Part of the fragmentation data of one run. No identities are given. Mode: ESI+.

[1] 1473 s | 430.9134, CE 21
ProductMz;INTENSITY
98.984;238
158.964;608
199.930;186
203.085;1000
208.000;202
210.041;189
305.807;181

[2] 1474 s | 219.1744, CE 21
ProductMz;INTENSITY
58.086;56
118.154;48
130.174;53
133.032;51
138.954;54
219.174;1000

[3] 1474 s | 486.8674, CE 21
ProductMz;INTENSITY
85.085;232
165.837;208
203.086;1000
222.913;221
271.798;216
311.114;204
337.090;198

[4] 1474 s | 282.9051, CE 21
ProductMz;INTENSITY
51.896;139
109.923;151
110.095;155
203.086;1000
217.967;159
240.770;160
282.905;159

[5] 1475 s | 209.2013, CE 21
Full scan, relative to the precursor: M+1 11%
ProductMz;INTENSITY
70.927;17
82.961;22
149.023;26
154.801;21
183.995;19
209.201;1000

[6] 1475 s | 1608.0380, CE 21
ProductMz;INTENSITY
185.448;915
212.080;994
324.473;938
553.067;810
624.982;1000
1003.261;975
1274.338;973

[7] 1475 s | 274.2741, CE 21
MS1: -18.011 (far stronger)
ProductMz;INTENSITY
203.085;626
215.878;116
274.274;1000

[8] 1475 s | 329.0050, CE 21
ProductMz;INTENSITY
87.105;862
97.968;912
150.157;964
225.229;1000

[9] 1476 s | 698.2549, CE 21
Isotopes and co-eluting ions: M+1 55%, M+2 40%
ProductMz;INTENSITY
118.966;177
159.138;171
203.085;941
213.185;169
221.085;347
225.042;270
239.095;375
248.891;215
292.173;187
295.103;351
369.122;325
505.266;186
695.839;182
698.254;1000

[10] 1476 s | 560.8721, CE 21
ProductMz;INTENSITY
117.004;229
158.964;202
203.086;1000
235.099;170

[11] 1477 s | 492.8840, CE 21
ProductMz;INTENSITY
102.128;1000
158.964;665
211.109;191
487.354;195
492.886;274

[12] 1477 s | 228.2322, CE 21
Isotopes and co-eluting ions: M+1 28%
ProductMz;INTENSITY
57.096;50
68.745;57
72.305;56
136.969;50
223.331;50
223.842;51
228.232;1000

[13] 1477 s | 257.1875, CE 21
ProductMz;INTENSITY
105.892;125
195.012;148
202.060;146
257.188;1000

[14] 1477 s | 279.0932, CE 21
ProductMz;INTENSITY
54.026;151
79.064;132
80.948;252
149.023;1000
167.034;325
279.093;966

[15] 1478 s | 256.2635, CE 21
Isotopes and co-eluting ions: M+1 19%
ProductMz;INTENSITY
54.052;13
80.019;13
155.973;16
166.170;14
190.054;12
194.009;115
256.263;1000

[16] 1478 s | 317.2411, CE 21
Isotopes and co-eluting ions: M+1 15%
ProductMz;INTENSITY
102.128;583
110.931;175
130.913;190
176.185;215
203.085;1000

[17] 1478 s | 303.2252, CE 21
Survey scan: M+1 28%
ProductMz;INTENSITY
55.945;572
95.033;543
102.128;1000
199.067;526
270.837;559

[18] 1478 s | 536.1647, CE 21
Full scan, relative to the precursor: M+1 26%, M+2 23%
ProductMz;INTENSITY
66.080;328
158.820;349
166.085;357
281.051;680
299.061;534
314.129;375
536.167;1000

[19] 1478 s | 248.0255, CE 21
ProductMz;INTENSITY
108.142;133
174.973;249
217.878;130
248.025;1000

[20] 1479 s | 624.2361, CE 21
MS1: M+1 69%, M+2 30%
ProductMz;INTENSITY
138.037;141
177.197;142
191.922;158
195.190;146
203.085;1000
221.085;207
225.043;160
239.094;216
295.103;286
299.061;207
323.794;144
369.122;170
624.235;411

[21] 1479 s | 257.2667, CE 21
ProductMz;INTENSITY
51.031;82
71.081;78
126.070;74
140.051;79
157.942;80
165.842;82
257.267;1000

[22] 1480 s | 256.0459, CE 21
ProductMz;INTENSITY
161.166;80
194.009;670
202.078;479
207.185;76
256.046;1000

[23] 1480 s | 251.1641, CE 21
ProductMz;INTENSITY
108.871;149
202.067;198
202.077;1000
223.075;185
236.117;163
246.207;139
251.163;763

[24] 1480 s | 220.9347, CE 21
ProductMz;INTENSITY
61.083;156
67.952;138
77.996;151
90.977;972
139.871;160
180.093;149
191.203;166
202.078;1000
220.935;246

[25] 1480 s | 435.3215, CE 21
ProductMz;INTENSITY
80.077;139
155.992;177
174.108;147
202.077;1000
203.082;162
233.786;143
313.832;182
397.722;159

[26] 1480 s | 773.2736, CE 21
ProductMz;INTENSITY
99.027;148
142.102;152
185.155;131
202.078;1000
203.082;234
220.843;136
537.625;166

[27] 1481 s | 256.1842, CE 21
ProductMz;INTENSITY
51.031;16
71.929;14
123.859;16
128.835;16
194.009;124
202.078;81
203.083;20
256.184;1000

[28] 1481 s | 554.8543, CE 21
ProductMz;INTENSITY
148.931;220
155.818;179
176.098;186
183.231;180
202.078;1000
209.223;197
235.843;172
430.514;214
481.202;208

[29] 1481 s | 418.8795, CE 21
ProductMz;INTENSITY
63.933;143
87.099;121
202.078;1000
203.082;129
322.315;135
418.879;188

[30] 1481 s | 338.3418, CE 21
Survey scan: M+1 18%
ProductMz;INTENSITY
54.100;122
57.778;109
57.870;120
60.424;113
61.811;139
64.180;108
67.347;108
187.363;111
202.078;696
208.556;103
279.335;115
338.342;1000

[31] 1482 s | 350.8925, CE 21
ProductMz;INTENSITY
67.437;1000
82.860;738
101.014;761
107.548;916
134.854;798
175.526;808
208.672;866
268.616;863

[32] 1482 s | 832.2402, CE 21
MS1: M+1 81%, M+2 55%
ProductMz;INTENSITY
173.071;47
221.084;58
225.043;57
239.095;83
281.052;102
299.062;172
355.070;577
359.027;88
369.847;49
415.036;136
737.980;62
832.240;1000

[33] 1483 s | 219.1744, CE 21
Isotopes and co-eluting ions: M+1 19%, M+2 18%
ProductMz;INTENSITY
52.941;74
119.875;78
219.174;1000

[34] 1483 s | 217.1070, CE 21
ProductMz;INTENSITY
69.919;71
102.117;61
128.097;66
155.070;183
173.081;171
217.106;1000

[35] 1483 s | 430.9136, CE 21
ProductMz;INTENSITY
69.028;500
98.984;1000
114.127;377
158.964;893
310.106;433
332.950;459
353.264;414

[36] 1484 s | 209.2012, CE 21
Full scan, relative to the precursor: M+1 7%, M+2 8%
ProductMz;INTENSITY
209.079;24
209.096;42
209.117;64
209.131;42
209.153;88
209.165;37
209.201;1000

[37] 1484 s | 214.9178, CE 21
ProductMz;INTENSITY
64.079;586
134.106;665
214.917;1000

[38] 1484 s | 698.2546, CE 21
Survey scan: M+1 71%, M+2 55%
ProductMz;INTENSITY
162.935;193
221.084;423
225.043;280
239.095;797
295.104;522
310.976;195
355.069;213
369.121;402
698.256;1000

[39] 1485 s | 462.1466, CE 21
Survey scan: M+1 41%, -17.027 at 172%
ProductMz;INTENSITY
59.955;163
171.850;147
203.085;1000
263.811;162
327.929;153
429.273;147
440.105;144

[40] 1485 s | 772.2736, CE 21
ProductMz;INTENSITY
220.025;448
295.103;497
403.238;545
693.674;546
772.274;1000

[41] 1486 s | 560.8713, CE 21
ProductMz;INTENSITY
115.193;553
141.700;610
158.964;1000
170.465;521
179.681;531
220.936;637
436.051;594

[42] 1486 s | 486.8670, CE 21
ProductMz;INTENSITY
124.910;177
203.086;1000
334.182;144
346.002;169
350.894;222
415.278;169
440.461;164
486.863;180

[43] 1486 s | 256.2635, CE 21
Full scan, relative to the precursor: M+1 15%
ProductMz;INTENSITY
52.900;12
77.962;13
83.885;13
102.091;15
135.019;12
194.009;99
203.085;68
256.263;1000

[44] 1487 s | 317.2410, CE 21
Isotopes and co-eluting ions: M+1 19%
ProductMz;INTENSITY
74.937;483
78.910;579
100.005;534
102.128;1000
120.986;547
311.329;458

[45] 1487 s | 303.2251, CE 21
ProductMz;INTENSITY
63.082;190
73.000;165
102.128;428
203.085;1000
253.903;192

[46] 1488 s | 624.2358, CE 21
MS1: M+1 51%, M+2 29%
ProductMz;INTENSITY
74.109;253
109.868;268
221.084;734
239.095;438
284.916;303
374.172;306
415.089;296
624.236;1000

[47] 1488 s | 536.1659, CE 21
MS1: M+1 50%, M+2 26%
ProductMz;INTENSITY
61.031;301
82.941;320
97.079;340
155.856;346
163.053;327
196.104;304
226.091;346
263.251;317
274.997;341
281.052;624
299.062;936
348.873;321
408.753;375
536.164;1000

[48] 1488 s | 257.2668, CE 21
ProductMz;INTENSITY
54.968;63
143.120;62
168.063;65
231.989;71
257.267;1000

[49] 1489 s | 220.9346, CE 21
ProductMz;INTENSITY
90.977;785
134.879;215
172.813;217
193.122;241
203.085;1000
220.935;198

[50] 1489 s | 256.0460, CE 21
ProductMz;INTENSITY
51.972;72
71.983;79
194.009;637
207.871;78
256.046;1000

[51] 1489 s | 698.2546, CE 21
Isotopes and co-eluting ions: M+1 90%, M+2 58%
ProductMz;INTENSITY
312.387;780
341.852;765
593.606;1000
615.259;834
637.560;777

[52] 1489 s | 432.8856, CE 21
ProductMz;INTENSITY
126.035;202
201.207;225
203.086;1000
213.889;199
259.179;196
260.734;285
261.004;214

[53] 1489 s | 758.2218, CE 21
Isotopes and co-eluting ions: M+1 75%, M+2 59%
ProductMz;INTENSITY
101.029;29
149.045;79
167.055;66
170.155;28
221.084;44
225.043;60
239.095;92
281.051;94
299.062;395
329.372;31
337.348;29
341.018;100
344.977;78
355.070;138
359.028;213
359.307;33
407.775;27
415.037;133
429.089;173
473.922;31
503.109;130
758.221;1000

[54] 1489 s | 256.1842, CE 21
ProductMz;INTENSITY
194.010;126
256.184;1000

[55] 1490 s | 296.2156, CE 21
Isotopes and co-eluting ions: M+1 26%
ProductMz;INTENSITY
90.977;134
125.107;203
207.186;402
267.295;57
296.215;1000

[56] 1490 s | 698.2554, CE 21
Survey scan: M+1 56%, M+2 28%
ProductMz;INTENSITY
88.526;1000
143.770;914
146.295;762
180.467;875
221.083;939
225.043;959
402.391;914

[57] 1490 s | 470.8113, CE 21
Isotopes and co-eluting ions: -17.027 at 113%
ProductMz;INTENSITY
73.064;186
82.891;160
203.086;1000
308.018;190
338.282;194
424.912;176

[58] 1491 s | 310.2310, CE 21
ProductMz;INTENSITY
51.900;115
100.919;118
125.107;291
207.185;234
244.252;134
310.231;1000

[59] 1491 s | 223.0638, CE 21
ProductMz;INTENSITY
72.045;165
114.923;150
126.093;149
150.934;158
203.085;924
223.064;1000

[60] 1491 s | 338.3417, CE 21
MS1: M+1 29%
ProductMz;INTENSITY
52.471;171
60.541;133
60.672;151
71.426;150
71.562;157
129.250;148
142.313;147
152.651;169
173.367;187
241.767;138
338.342;1000

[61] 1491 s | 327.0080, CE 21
ProductMz;INTENSITY
73.028;198
73.039;189
78.069;173
78.961;179
83.050;175
135.087;208
195.218;218
203.085;1000
209.229;235
268.810;183
321.178;224

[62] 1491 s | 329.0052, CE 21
ProductMz;INTENSITY
90.975;188
104.917;240
133.857;234
203.085;1000
276.030;209

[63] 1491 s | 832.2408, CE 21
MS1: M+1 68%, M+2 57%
ProductMz;INTENSITY
191.840;42
212.879;44
221.085;57
239.095;97
281.050;56
285.011;51
299.062;199
310.037;54
355.070;445
415.037;57
429.086;62
440.044;51
495.769;47
591.892;49
832.240;1000

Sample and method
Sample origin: Homo sapiens; human cytomegalovirus
MS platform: Thermo Orbitrap Exploris 240
Preparation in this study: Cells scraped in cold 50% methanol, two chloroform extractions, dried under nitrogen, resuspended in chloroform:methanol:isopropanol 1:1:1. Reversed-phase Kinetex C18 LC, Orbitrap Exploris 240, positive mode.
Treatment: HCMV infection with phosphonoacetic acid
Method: positive mode, reversed phase C18
Strain: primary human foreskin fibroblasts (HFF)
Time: 72 hours post infection
Material: cultured primary fibroblast cells
Dose: 100 ug/mL
Title: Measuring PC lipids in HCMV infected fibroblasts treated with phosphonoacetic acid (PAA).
